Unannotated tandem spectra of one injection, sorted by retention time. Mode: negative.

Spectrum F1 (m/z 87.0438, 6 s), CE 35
mz,intensity
58.533,100
77.137,98

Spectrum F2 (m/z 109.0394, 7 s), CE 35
mz,intensity
58.000,41
61.987,100
83.012,39
83.048,48

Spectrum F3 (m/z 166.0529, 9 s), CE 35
mz,intensity
68.994,1
79.956,38
80.964,3
166.053,100

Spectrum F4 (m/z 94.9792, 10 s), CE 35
mz,intensity
76.969,100
94.979,83

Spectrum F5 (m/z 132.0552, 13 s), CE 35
mz,intensity
65.013,5
69.068,2
76.899,3
99.924,4
106.039,6
115.919,100
116.919,7
118.975,4

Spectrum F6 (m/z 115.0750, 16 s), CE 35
mz,intensity
59.012,4
71.012,24
71.045,3
71.049,19
87.054,3
99.925,23
111.123,3
115.075,100

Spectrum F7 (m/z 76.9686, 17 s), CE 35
mz,intensity
59.966,1
76.969,100

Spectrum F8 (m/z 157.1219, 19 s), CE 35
mz,intensity
113.059,7
130.039,3
134.971,3
157.122,100

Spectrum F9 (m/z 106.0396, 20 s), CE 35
mz,intensity
64.018,7
64.021,2
65.013,19
106.040,100

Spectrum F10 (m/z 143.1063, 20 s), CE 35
mz,intensity
58.083,2
66.069,2
71.919,2
97.064,2
99.044,7
99.080,2
100.924,10
125.059,3
143.106,100

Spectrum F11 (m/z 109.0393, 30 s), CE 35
mz,intensity
50.996,82
55.503,91
62.487,97
62.690,95
66.813,100
66.890,91
71.278,96
83.048,95

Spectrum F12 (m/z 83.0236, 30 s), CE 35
mz,intensity
59.984,3
64.004,2
67.046,2
83.024,100

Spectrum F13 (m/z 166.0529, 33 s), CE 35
mz,intensity
68.994,1
79.956,39
80.964,4
166.053,100

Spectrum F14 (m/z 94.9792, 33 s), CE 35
mz,intensity
76.969,100
94.979,80

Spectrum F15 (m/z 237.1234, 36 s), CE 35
mz,intensity
63.890,1
110.035,2
134.918,1
145.091,1
166.053,2
193.133,14
237.124,100

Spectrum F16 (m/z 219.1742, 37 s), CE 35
mz,intensity
65.993,1
219.174,100

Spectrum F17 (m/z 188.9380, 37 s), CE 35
mz,intensity
56.994,65
59.984,17
70.080,5
114.963,26
162.959,7
188.938,100

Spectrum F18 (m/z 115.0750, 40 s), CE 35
mz,intensity
71.012,27
71.049,28
73.039,4
87.055,4
97.002,4
99.924,22
99.930,3
115.075,100

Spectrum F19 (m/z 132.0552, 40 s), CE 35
mz,intensity
68.994,3
91.029,3
115.919,100
116.919,8

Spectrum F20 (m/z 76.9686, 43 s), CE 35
mz,intensity
75.961,8
76.969,100

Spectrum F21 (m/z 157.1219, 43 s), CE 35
mz,intensity
65.013,2
69.989,1
113.059,8
113.096,2
130.039,4
134.971,3
157.122,100

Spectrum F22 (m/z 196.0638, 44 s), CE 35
mz,intensity
51.105,8
58.896,8
61.868,10
64.584,10
73.696,9
79.956,32
156.567,11
196.063,100

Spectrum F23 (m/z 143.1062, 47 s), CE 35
mz,intensity
53.995,2
83.049,3
99.044,13
99.080,2
100.924,8
101.923,3
143.106,100

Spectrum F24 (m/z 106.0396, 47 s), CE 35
mz,intensity
64.018,11
65.013,15
68.889,2
106.040,100

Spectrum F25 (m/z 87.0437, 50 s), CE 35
mz,intensity
55.426,4
56.970,4
59.510,4
60.119,4
60.355,5
87.044,100

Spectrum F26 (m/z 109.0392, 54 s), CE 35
mz,intensity
61.987,97
69.032,80
74.708,84
78.252,85
80.134,100
91.755,100

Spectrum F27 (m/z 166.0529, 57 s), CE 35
mz,intensity
68.994,1
79.956,39
80.964,3
166.053,100

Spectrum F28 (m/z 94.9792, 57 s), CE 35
mz,intensity
76.969,100
77.968,1
94.979,76

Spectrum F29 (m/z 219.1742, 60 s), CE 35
mz,intensity
107.083,1
192.778,1
219.174,100

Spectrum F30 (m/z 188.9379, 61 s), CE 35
mz,intensity
56.994,83
59.984,17
80.010,8
83.961,8
114.963,36
188.938,100

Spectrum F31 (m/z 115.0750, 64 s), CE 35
mz,intensity
59.012,5
71.012,20
71.049,17
73.039,3
97.005,3
99.924,20
108.035,3
115.075,100

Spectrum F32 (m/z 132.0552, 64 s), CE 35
mz,intensity
65.013,3
73.098,3
99.924,3
106.039,4
107.023,3
115.919,100
116.919,9

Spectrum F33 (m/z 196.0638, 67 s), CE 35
mz,intensity
79.956,23
84.986,10
92.937,9
196.064,100

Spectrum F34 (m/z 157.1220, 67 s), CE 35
mz,intensity
54.914,1
59.012,2
80.904,2
113.059,7
113.095,2
130.039,2
134.972,2
142.085,2
157.122,100

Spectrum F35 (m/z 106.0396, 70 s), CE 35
mz,intensity
64.018,8
65.013,17
65.710,1
68.213,1
70.812,1
106.040,100

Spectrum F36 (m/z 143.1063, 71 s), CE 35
mz,intensity
99.043,9
99.080,3
99.924,2
100.924,9
101.922,2
143.106,100

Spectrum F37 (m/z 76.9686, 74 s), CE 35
mz,intensity
59.966,1
76.969,100

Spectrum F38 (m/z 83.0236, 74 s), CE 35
mz,intensity
59.984,3
81.033,3
83.024,100

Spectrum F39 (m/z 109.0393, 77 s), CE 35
mz,intensity
50.380,53
56.668,47
57.059,49
57.136,46
83.049,100
92.182,56
105.178,60

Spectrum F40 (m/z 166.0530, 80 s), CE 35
mz,intensity
68.994,1
79.956,40
80.964,3
166.053,100

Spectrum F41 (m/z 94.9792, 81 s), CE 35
mz,intensity
76.969,100
94.979,71

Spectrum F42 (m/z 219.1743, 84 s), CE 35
mz,intensity
63.912,1
72.877,1
219.174,100

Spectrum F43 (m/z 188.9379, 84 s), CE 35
mz,intensity
56.994,71
59.984,17
83.960,7
104.070,6
114.963,28
154.061,4
162.960,7
188.938,100

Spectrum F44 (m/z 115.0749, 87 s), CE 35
mz,intensity
59.012,4
71.012,19
71.049,16
97.028,5
98.000,3
99.924,17
102.963,3
107.031,3
111.122,3
115.075,100

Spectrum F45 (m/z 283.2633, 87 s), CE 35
mz,intensity
131.084,1
283.263,100

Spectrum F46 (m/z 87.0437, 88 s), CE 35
mz,intensity
55.858,4
55.991,4
57.845,3
81.960,4
87.044,100

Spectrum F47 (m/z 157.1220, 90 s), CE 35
mz,intensity
53.032,1
113.059,6
113.096,2
130.040,3
157.122,100

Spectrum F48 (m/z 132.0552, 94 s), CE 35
mz,intensity
68.994,3
95.966,3
107.902,3
115.919,100
116.919,10
130.120,3

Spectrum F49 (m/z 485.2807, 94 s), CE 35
mz,intensity
53.918,1
53.921,5
469.248,1
485.280,100

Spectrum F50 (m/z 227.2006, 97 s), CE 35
mz,intensity
227.201,100

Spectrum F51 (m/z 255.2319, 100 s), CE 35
mz,intensity
255.232,100

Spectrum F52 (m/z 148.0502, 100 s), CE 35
mz,intensity
51.394,75
53.140,55
69.533,65
78.958,71
80.648,71
91.176,100
101.167,65
112.634,68
112.999,72
121.028,95

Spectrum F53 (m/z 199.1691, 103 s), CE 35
mz,intensity
74.023,3
75.007,1
79.956,3
80.894,1
111.080,2
119.049,59
120.052,4
128.996,1
135.044,2
137.096,1
139.111,1
155.142,1
168.908,1
199.169,100

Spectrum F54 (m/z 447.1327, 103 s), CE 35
mz,intensity
59.887,1
78.958,7
148.989,1
148.999,4
158.924,1
179.011,1
225.007,4
225.027,1
390.151,1
417.120,1
428.460,1
447.132,100

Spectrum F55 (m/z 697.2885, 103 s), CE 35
mz,intensity
60.992,100
78.957,6
99.007,1
152.994,2
255.232,8
256.235,1
279.232,16
281.248,2
297.124,4
367.169,2

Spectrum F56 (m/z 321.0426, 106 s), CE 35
mz,intensity
58.028,20
79.956,38
80.964,21
96.959,10
119.049,13
120.052,15
121.028,54
122.031,34
135.044,9
136.047,8
153.091,4
241.087,4
242.089,100
278.247,13

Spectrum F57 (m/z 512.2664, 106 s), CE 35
mz,intensity
58.078,47
61.987,100
90.938,51
92.861,46
95.004,52
144.986,53
306.815,53
385.261,56
421.897,55

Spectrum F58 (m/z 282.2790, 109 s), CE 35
mz,intensity
58.028,9
59.032,2
60.033,1
70.028,1
157.148,1
265.251,1
266.089,1
282.279,100

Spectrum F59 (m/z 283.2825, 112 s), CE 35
mz,intensity
58.028,93
221.188,100

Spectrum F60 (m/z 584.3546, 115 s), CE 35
mz,intensity
78.957,38
96.968,7
110.984,3
111.955,6
124.999,25
152.994,66
163.015,4
179.010,4
180.018,12
238.084,4
283.263,100
437.265,7
463.281,4
492.308,4

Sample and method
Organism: Mus musculus
Mass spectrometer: Thermo Q Exactive Orbitrap
Sample: genotype: Akita (diabetic dam); material: placenta; method: HILIC, polarity switching, 13C-glucose tracing; chromatography: HILIC; SeQuant ZIC-HILIC (150 x 2.1mm,5um)
Study: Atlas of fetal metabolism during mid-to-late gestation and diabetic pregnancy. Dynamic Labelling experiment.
